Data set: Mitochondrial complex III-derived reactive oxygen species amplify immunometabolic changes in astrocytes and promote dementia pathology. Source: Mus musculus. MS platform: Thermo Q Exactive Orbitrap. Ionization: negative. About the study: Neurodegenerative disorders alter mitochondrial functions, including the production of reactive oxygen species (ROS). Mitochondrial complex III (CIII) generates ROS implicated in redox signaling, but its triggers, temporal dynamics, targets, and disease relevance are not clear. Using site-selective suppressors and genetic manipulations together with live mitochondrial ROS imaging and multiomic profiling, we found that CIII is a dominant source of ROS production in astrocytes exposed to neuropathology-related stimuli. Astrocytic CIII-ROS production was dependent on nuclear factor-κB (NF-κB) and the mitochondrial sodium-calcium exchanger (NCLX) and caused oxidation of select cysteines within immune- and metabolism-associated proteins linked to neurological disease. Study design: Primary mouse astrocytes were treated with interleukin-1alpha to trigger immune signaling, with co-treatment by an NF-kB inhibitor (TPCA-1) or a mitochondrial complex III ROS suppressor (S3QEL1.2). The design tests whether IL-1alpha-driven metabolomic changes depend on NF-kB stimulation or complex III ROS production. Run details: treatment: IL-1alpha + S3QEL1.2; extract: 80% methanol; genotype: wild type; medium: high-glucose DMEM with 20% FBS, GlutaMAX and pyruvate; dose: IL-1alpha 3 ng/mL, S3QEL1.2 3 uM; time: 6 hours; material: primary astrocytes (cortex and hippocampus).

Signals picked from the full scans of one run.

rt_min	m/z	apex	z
0.09	106.041	1.1e6	-
0.09	83.025	6.4e5	-
0.40	141.017	1.3e6	-
0.86	141.017	1.5e6	-
1.27	155.002	6.0e5	-
1.43	141.017	1.8e6	-
1.59	141.017	1.9e6	-
1.74	473.282	7.6e5	1
1.76	840.575	1.1e6	1
1.76	866.591	1.0e6	1
1.76	868.606	6.9e5	1
1.80	580.168	3.5e6	1
1.80	818.591	1.6e6	1
1.80	790.563	8.1e5	1
1.82	748.528	4.7e5	-
1.88	273.127	2.6e6	2
1.88	331.264	2.0e6	1
1.88	265.148	5.7e5	1
1.88	885.549	5.3e5	1
1.90	327.233	4.6e6	1
1.90	329.248	2.5e6	1
1.90	395.243	1.9e6	1
1.92	283.264	1.1e7	1
1.92	305.248	2.3e6	1
1.94	281.248	1.5e7	1
1.94	303.233	1.4e7	1
1.94	279.233	2.7e6	1
1.94	128.035	2.3e6	-
1.94	431.220	6.7e5	1
1.94	117.019	4.9e5	-
1.96	301.217	5.8e5	1
1.98	267.233	7.0e5	1
2.00	255.233	2.4e7	1
2.00	269.248	7.9e5	-
2.00	251.202	5.4e5	1
2.02	253.217	4.6e6	1
2.02	241.217	9.1e5	1
2.02	249.186	4.8e5	1
2.02	88.004	4.8e5	-
2.06	227.202	2.6e6	1
2.06	239.129	1.1e6	1
2.10	233.046	8.9e5	1
2.12	582.378	5.4e5	-
2.16	199.170	1.7e6	1
2.16	580.362	6.0e5	1
2.26	554.346	1.2e6	1
2.28	230.997	4.8e5	1
2.32	171.139	7.3e5	1
2.45	157.123	1.4e6	1
2.45	155.002	5.0e5	-
2.66	187.007	2.5e6	1
2.66	143.108	8.2e5	1
2.68	498.289	6.0e5	1
2.77	141.017	2.3e6	-
2.90	242.176	6.8e5	1
2.92	129.092	6.0e5	1
3.16	112.986	1.8e7	1
3.16	141.017	2.7e6	-
3.37	129.056	2.9e6	1
3.37	141.017	2.7e6	-
3.72	141.017	2.8e6	-
3.97	168.066	5.7e5	-
4.08	168.066	1.5e6	-
4.16	168.066	2.0e6	1
4.46	353.049	1.3e7	1
4.51	115.040	6.5e5	1
4.70	111.020	1.2e6	1
4.81	192.067	7.3e5	1
4.84	141.017	3.2e6	-
5.13	209.045	6.2e5	1
5.19	190.054	4.6e5	-
5.28	178.051	3.3e6	1
5.48	198.088	5.4e5	1
5.53	141.017	4.0e6	-
5.72	112.052	3.2e6	1
5.75	117.056	4.7e5	1
6.03	243.062	5.1e5	1
6.19	141.017	4.4e6	-
6.19	135.031	9.0e5	-
6.19	161.082	4.5e5	1
6.34	135.031	2.2e6	1
6.41	155.002	4.5e5	-
6.52	124.040	5.4e5	-
6.56	155.002	4.8e5	-
6.62	192.033	1.1e7	1
6.65	114.056	9.7e5	1
6.67	87.009	2.2e6	-
6.67	103.040	1.1e6	1
6.67	306.083	5.3e5	1
6.69	179.035	1.8e6	1
6.71	164.071	6.0e7	1
6.71	147.045	1.1e6	1
6.71	246.074	7.8e5	1
6.73	87.009	5.0e6	-
6.79	155.002	5.1e5	1
6.89	87.009	1.2e7	1
6.93	117.019	4.5e5	1
6.95	130.087	1.0e8	1
6.97	124.040	6.0e5	-
6.99	87.009	9.4e6	-
